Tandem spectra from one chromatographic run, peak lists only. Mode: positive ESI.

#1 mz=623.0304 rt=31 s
243.9464   34
287.9484   35
289.9420   26
290.9328   34
291.9285   24
329.9588   24
331.9563   38
349.9653   45
373.9724   37
393.9693   61
413.9755   38
434.9669   23
455.9816   22
457.9817   51
475.9935   62
477.9860   34
478.9807   25
540.0065   99
558.0176   42
623.0319   100

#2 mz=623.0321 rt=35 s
143.0698   20
203.0950   15
212.9176   15
221.1037   14
288.9597   11
291.9354   12
292.9287   14
331.9545   15
334.9344   13
336.9461   11
351.9644   26
352.9389   21
371.9690   14
393.9688   31
413.9684   28
415.9803   13
416.9473   12
435.9857   12
455.9922   24
475.9972   25
477.0001   11
477.9921   21
540.0023   100
541.0032   14
558.0212   14
623.0306   71

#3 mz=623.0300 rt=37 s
143.0700   44
168.0005   32
203.0927   36
212.9123   23
221.1037   19
222.1026   21
245.9387   27
274.9287   24
289.9431   21
290.9279   34
291.9355   29
331.9521   24
332.1886   21
333.9467   29
352.9453   19
353.9572   43
373.9622   20
393.9673   92
413.9757   22
415.9611   17
416.9600   20
455.9897   32
475.9955   71
477.9880   49
540.0067   75
558.0178   30
602.0129   17
623.0309   100

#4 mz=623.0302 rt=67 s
143.0733   15
204.9733   17
225.9308   15
246.9154   19
269.9388   23
274.9330   19
287.9490   13
289.9397   21
290.9293   14
291.9386   30
292.9258   16
331.9550   23
333.9486   35
352.9441   12
353.9542   12
373.9586   24
393.9674   36
395.9649   13
413.9761   34
415.9689   38
455.9869   33
457.9830   13
475.9920   68
477.9891   60
540.0063   88
558.0170   32
577.4473   14
623.0283   100

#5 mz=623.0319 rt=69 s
125.9952   20
204.9752   16
206.9678   16
248.9769   30
250.9080   14
287.9539   31
288.9884   17
289.9432   37
290.9211   13
329.9585   30
331.9578   16
333.9456   16
334.9320   15
351.9611   17
393.9696   30
395.9675   14
413.9740   14
415.9706   15
416.9694   13
455.9875   20
457.9824   16
475.9966   22
477.9875   52
478.9969   13
540.0029   89
541.0122   21
558.0176   36
623.0308   100

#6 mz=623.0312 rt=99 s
125.9902   28
185.0814   20
254.9277   18
272.9349   19
289.9437   37
290.9292   17
291.9319   17
292.9234   16
309.9521   18
329.9543   18
331.9558   28
353.9579   23
371.9679   18
373.9688   16
391.9732   24
393.9739   38
411.9823   27
413.9798   18
415.9772   21
416.9496   17
455.9912   60
475.9948   38
477.9869   41
495.9975   17
540.0069   69
541.0031   16
558.0175   38
623.0343   100

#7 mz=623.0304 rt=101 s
125.9886   32
204.9737   34
206.9747   20
246.9873   29
268.9868   20
287.9486   14
289.9438   42
290.0022   19
290.9310   18
311.9478   23
331.9537   29
333.9538   14
351.9632   35
352.9400   16
393.9691   61
395.9692   17
413.9746   25
414.9616   14
415.9656   26
455.9931   28
457.9833   24
475.9986   59
477.9868   89
520.0067   18
540.0082   100
558.0175   43
602.0169   16
623.0299   78

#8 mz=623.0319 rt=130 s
125.9917   17
204.9697   14
212.9144   14
247.9302   22
248.9837   13
250.9178   13
252.9360   14
269.9367   27
274.9289   17
287.9503   16
289.9435   23
290.9324   15
292.9224   15
309.9477   17
331.9513   28
333.9455   17
351.9601   19
393.9680   63
413.9761   48
415.9716   24
455.9877   61
457.9829   31
475.9957   26
477.0091   16
477.9864   37
540.0059   100
558.0173   39
623.0318   98

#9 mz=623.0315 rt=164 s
185.9472   14
243.9420   9
248.9149   9
254.9224   10
267.9374   9
268.9883   10
269.9423   10
287.9494   8
289.9411   9
291.9433   12
292.9304   11
309.9509   22
331.9557   22
351.9571   14
352.9435   8
391.9745   17
393.9704   29
395.9655   10
411.9817   9
413.9764   19
415.9720   13
455.9861   17
475.9947   26
477.9841   38
540.0031   49
558.0125   25
602.0371   8
623.0310   100

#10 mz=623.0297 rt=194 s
203.0995   13
204.0879   15
260.0860   13
289.9357   10
331.1281   17
331.9598   9
393.9693   11
397.2048   25
415.9836   18
455.9860   14
457.9788   11
477.9892   9
540.0049   72
558.0164   23
623.0276   100

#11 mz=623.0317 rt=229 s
103.0045   28
125.9928   24
169.0977   21
171.1182   27
199.1848   25
201.1254   17
204.0847   26
244.1324   19
269.9362   45
289.9404   33
333.9496   25
351.9564   27
371.1869   17
371.9657   25
393.9697   62
413.9719   29
415.9753   32
455.9892   33
457.9848   38
475.9959   49
477.9849   25
540.0068   100
540.9948   42
558.0144   21
623.0292   96

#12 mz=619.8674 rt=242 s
120.0770   37
126.0593   50
157.0977   27
167.0809   60
177.1044   33
185.0922   31
187.1079   74
243.1782   38
266.1487   49
271.1399   34
284.1595   54
311.1678   31
353.9530   37
371.2523   25
375.1995   28
413.9738   34
415.2568   93
416.2615   44
455.9860   27
475.9827   28
477.9877   44
488.2576   48
519.2739   42
540.0015   100
558.0109   34
567.3157   63
603.3398   31
612.3617   43

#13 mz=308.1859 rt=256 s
92.0480   11
93.0565   6
108.0441   60
124.0522   7
141.0507   6
147.0807   15
149.0938   6
154.0610   16
155.0671   10
156.0107   34
156.0768   100
157.0478   4
159.0681   4
170.0758   7
173.0596   19
218.0244   13
230.0767   5
245.1022   18
249.1105   11
308.1851   51

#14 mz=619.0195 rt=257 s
113.0597   29
133.0852   49
149.0356   26
159.0900   29
175.0922   18
177.1147   19
197.1327   26
245.1173   34
261.1313   20
327.2028   23
334.0643   20
351.9582   17
353.6876   18
373.1737   100
374.1750   27
437.2411   27
452.2685   18
464.2178   27
465.2259   40
477.9832   15
496.2049   20
497.2465   19
540.0048   44
569.3113   23
589.3022   15
590.2927   22
613.3355   29
614.3287   23

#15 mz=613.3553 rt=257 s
101.0697   6
133.0859   13
148.0659   8
169.1345   14
177.1129   11
195.1187   6
197.1307   16
198.1290   5
209.0898   5
229.1556   7
239.1497   9
242.1490   5
245.1130   100
246.1162   12
294.1841   5
296.1986   9
342.1776   10
353.2167   5
357.1876   6
395.2667   12
396.2661   8
415.2577   6
427.2761   5
455.2661   6
459.2891   5
472.2859   8
583.3318   9
611.3388   5

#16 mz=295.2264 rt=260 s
110.0609   53
111.0627   19
124.0749   100
125.0826   86
136.0747   27
162.0933   18
164.0719   41
180.1021   12
196.0976   17
211.1231   44
212.1277   52
223.1243   17
224.1324   18
225.1400   20
247.2389   12
264.1256   12
269.1257   34
270.1365   35
271.1418   20
279.1543   15
282.1360   19
283.1391   25
285.1591   47

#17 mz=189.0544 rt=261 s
103.0523   6
128.0528   4
130.0648   100
131.0667   11
172.0750   16

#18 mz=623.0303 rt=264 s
119.0171   25
125.9894   38
147.1150   19
223.1152   23
259.1322   35
289.9436   44
290.0099   20
290.9838   20
331.9497   39
349.9775   20
373.1714   43
391.9755   32
393.9723   69
415.9692   28
455.9858   43
462.2038   23
464.2159   24
475.9910   34
477.9872   46
480.2150   21
495.9969   21
540.0057   81
541.0099   23
558.0140   51
621.2834   33
623.0324   100

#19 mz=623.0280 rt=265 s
158.0887   19
169.1340   20
229.1565   23
274.9401   30
301.1559   42
310.0026   21
331.9531   37
349.9650   19
351.9540   51
352.9523   24
358.1912   21
373.1760   25
393.9661   56
413.9739   24
415.9700   19
455.9920   21
476.0005   39
477.9878   46
494.0069   23
496.2417   19
540.0076   61
558.0139   73
558.0847   25
590.3059   21
591.3118   30
623.0300   100

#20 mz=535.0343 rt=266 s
149.0954   5
161.0983   6
162.1085   6
183.9507   10
188.0731   34
201.9615   6
221.1143   5
230.1181   5
248.1271   8
253.1960   7
253.9555   9
271.2072   5
272.9762   6
277.9799   5
278.9877   6
293.1470   7
293.9560   8
300.9902   11
301.9811   11
302.9884   100
303.9907   23
319.9871   10
347.9733   6
348.9764   19
407.2172   13
533.0351   7
533.3026   7
535.0356   90

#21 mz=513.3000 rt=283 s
105.0679   4
109.1036   2
119.0852   3
129.0653   4
130.0855   5
133.0647   4
133.1005   4
137.0593   2
137.0934   3
144.1005   9
145.1065   2
147.0810   3
161.1346   2
189.1613   4
204.1252   3
229.1612   5
243.1455   3
310.1819   2
333.2019   5
378.2610   3
511.2753   3
513.2977   100

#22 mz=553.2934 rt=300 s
131.0810   8
133.1015   6
141.0680   7
144.1025   8
169.0914   6
173.1317   6
179.1451   7
242.2015   5
274.1117   7
376.2462   9
550.3988   7
553.2944   100

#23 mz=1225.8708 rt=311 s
355.2644   69
356.2668   17
373.2749   100
374.2775   23
375.2809   4
391.2832   5
817.5845   65
818.5864   33
819.5897   8

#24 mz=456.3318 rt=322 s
105.0690   3
109.0994   5
131.0887   3
140.0683   4
144.1064   4
145.0988   3
147.1143   3
159.1176   3
165.0931   4
165.1281   3
191.1099   3
259.2006   4
263.0851   4
309.0818   4
454.2600   3
456.3326   100

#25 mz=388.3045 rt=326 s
145.1003   5
194.0883   5
229.1091   8
231.1250   8
239.1192   7
269.1346   7
299.1368   6
300.1462   8
313.1554   21
314.1583   7
327.2732   7
355.2654   6
369.2817   5
370.1530   4
373.2723   5
385.2215   7
385.3358   8
386.1275   7
386.2151   14
386.2887   7
388.3055   100

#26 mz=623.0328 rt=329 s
269.9327   22
287.9482   40
289.9348   22
329.9650   25
331.9557   29
351.9589   22
353.9492   21
391.9823   23
393.9718   48
413.9803   74
415.9742   34
457.9796   28
475.9933   45
477.9906   56
478.9850   22
540.0037   100
541.0098   23
558.0196   35
621.4264   26
623.0310   88

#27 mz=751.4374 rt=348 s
318.3029   12
337.2400   4
437.1920   100
438.1968   28
439.1947   10
502.2947   4

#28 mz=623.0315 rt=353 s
165.0889   58
207.9803   23
250.9137   20
269.9303   28
289.9427   22
290.9249   46
331.9543   42
333.9506   27
351.9553   24
358.2795   21
373.9660   19
393.9720   46
411.9733   19
413.9781   37
414.9890   22
415.9679   31
419.1979   17
455.9862   46
475.9921   36
477.9902   92
540.0042   68
558.0020   20
623.0280   100

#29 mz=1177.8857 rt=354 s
339.2691   5
357.2812   100
358.2835   32
359.2858   3
375.2895   10
393.2991   3
749.5714   3
785.5938   53
786.5961   27
787.5962   7

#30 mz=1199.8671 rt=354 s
357.2804   6
415.2829   100
416.2850   24
417.2879   3
433.2916   19
434.2955   5
807.5744   34
808.5771   18
809.5795   7

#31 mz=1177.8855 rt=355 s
339.2683   4
357.2805   100
358.2830   23
359.2842   3
375.2892   8
785.5922   32
786.5957   16
787.5980   5

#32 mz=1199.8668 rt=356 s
357.2785   5
358.2823   3
415.2826   100
416.2847   32
417.2837   6
433.2927   22
434.2945   9
435.2948   4
807.5723   34
808.5768   18

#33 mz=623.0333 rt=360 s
165.0953   18
247.9328   23
287.9470   16
329.9604   28
331.9534   15
349.9621   16
354.9392   10
357.2812   38
358.2779   11
393.9735   22
411.9888   11
413.9827   11
415.9694   22
455.9913   24
475.9946   40
477.9857   42
540.0049   37
541.0062   13
558.0229   13
623.0318   100

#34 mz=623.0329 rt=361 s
247.9353   26
274.9322   16
288.9293   22
290.9243   26
329.9655   26
331.9630   27
351.9577   20
357.2790   94
358.2852   18
393.9676   37
411.9762   16
413.9691   31
415.9727   41
455.9881   21
475.9983   33
476.8423   25
477.9917   52
540.0082   87
541.0232   21
558.0127   22
623.0297   100

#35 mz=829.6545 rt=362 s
135.1157   6
163.1484   7
255.2095   4
299.2604   37
300.2603   5
321.2567   5
357.2809   32
358.2864   7
365.3350   4
367.3024   5
375.2878   10
379.2197   6
383.3300   31
384.3334   13
385.3132   5
390.3206   5
393.2977   5
401.3404   5
419.3510   6
422.2690   5
437.1973   8
437.3607   4
438.3577   14
439.3629   5
440.2774   100
441.2805   10
442.2799   6
829.6583   5

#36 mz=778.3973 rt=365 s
122.0590   9
134.0588   15
140.0698   22
152.0725   22
162.1148   5
188.0917   12
220.0390   10
276.0677   8
294.0747   15
313.2735   100
314.2760   20
350.1467   7
368.1474   7
514.2886   17
532.3046   28
533.3159   10
742.3787   8
760.3870   6
761.4004   6
762.3973   6
778.3954   49

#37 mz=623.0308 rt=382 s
123.1157   26
155.0139   22
168.0012   19
191.9687   18
245.9419   26
248.9135   19
291.9420   22
311.9417   18
331.9518   23
333.9453   25
352.9605   25
353.9543   33
391.9706   27
393.9702   52
413.9794   23
415.9772   33
455.9902   45
457.9867   23
475.9856   77
477.9896   49
540.0006   67
558.0107   53
623.0334   100

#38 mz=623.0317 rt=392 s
155.0146   58
228.9752   35
287.9509   30
310.9894   34
329.9699   38
331.9520   26
349.9571   23
351.9529   31
353.9519   25
373.9765   29
393.9665   52
413.9777   31
415.9763   38
455.9959   27
475.9923   86
477.9915   94
540.0059   100
558.0114   34
574.2581   34
623.0300   87

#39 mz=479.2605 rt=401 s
120.0090   7
121.1030   10
241.0337   10
308.2950   100
309.3011   27
310.3054   9
333.2049   7
358.2388   15
359.2321   7
360.2543   6
433.2330   10
476.2733   6
479.2614   35

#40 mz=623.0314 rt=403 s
165.0933   27
245.9342   18
247.9308   15
287.9495   16
289.9481   25
323.2704   14
331.9552   18
339.2894   20
351.9616   19
393.9697   61
413.9844   16
455.9924   26
457.9872   17
475.9981   20
477.9869   35
540.0043   49
558.0159   25
621.2975   43
623.0262   100

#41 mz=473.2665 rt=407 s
120.9653   31
154.9465   22
195.0020   23
228.9785   27
313.2717   100
314.2785   12
326.9514   26
346.9599   15
364.9710   17
415.2196   18
433.2330   97
449.1997   25
450.2041   14
451.7488   12
467.2101   14
473.2704   36

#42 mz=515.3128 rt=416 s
104.1071   39
146.9824   35
162.9433   3
198.9651   8
212.0556   3
257.2489   4
313.2723   32
314.2753   4
316.9497   7
334.9576   4
335.2509   8
394.0399   4
415.2197   5
437.2020   6
449.1858   7
459.2473   100
460.2503   7
478.3286   12
479.3340   5
494.2194   4
512.3442   5
515.3172   27

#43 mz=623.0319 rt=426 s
140.0654   13
267.9422   22
268.9913   14
289.9436   15
309.9613   19
373.9717   13
393.9721   33
415.9679   17
451.3114   13
455.9895   17
475.9979   27
477.9908   15
540.0057   51
558.0162   33
623.0325   100

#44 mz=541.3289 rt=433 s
104.1068   55
146.9829   40
184.0809   10
240.1022   11
339.2916   37
340.2980   15
485.2616   100
504.3559   10
539.3192   12
541.3369   15

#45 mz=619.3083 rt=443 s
165.0922   33
269.9367   71
289.9476   53
329.9594   47
331.9563   36
353.9586   40
393.9744   30
395.9659   31
455.9846   50
475.9985   47
477.9890   33
539.9997   100
558.0120   59
619.3009   41

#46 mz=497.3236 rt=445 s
98.9811   5
184.0731   11
314.2740   15
495.3095   6
497.3217   100

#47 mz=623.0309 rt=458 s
125.9913   19
204.9740   28
247.9336   18
287.9507   24
289.9415   26
309.9532   21
332.9432   32
353.9527   21
393.9712   46
413.9770   47
415.9710   45
455.9887   21
461.2603   32
475.9980   29
477.9864   43
540.0050   73
623.0292   100

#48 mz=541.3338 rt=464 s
168.0392   11
180.1037   11
225.1006   7
239.1299   5
253.1329   34
275.1545   8
303.1721   5
322.1288   6
418.2109   12
541.3358   100

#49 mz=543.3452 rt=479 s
104.1064   57
146.9812   28
184.0715   8
341.3051   25
342.3073   15
487.2793   100
488.2837   17
541.3362   9
543.3456   11

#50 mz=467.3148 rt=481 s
283.1741   15
284.1764   7
294.3154   27
295.3151   5
312.3244   11
327.3213   6
409.3035   6
425.3028   28
426.2946   5
448.3210   5
467.3135   100

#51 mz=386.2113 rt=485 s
105.0719   5
148.0611   7
165.9937   5
174.1390   9
179.0024   6
180.9993   8
202.0345   9
204.0286   5
216.0456   7
256.0739   9
266.0955   7
297.1713   6
299.1682   6
324.1762   25
326.1734   6
327.1722   8
367.3322   10
368.1989   33
368.2571   4
370.2000   14
371.2076   11
384.3563   7
386.2103   100

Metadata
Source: Homo sapiens
Mass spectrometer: maXis
Study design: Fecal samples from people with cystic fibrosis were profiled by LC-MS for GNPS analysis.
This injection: material: feces; clinical group: cystic fibrosis
Project: CF Fecal study
Accession: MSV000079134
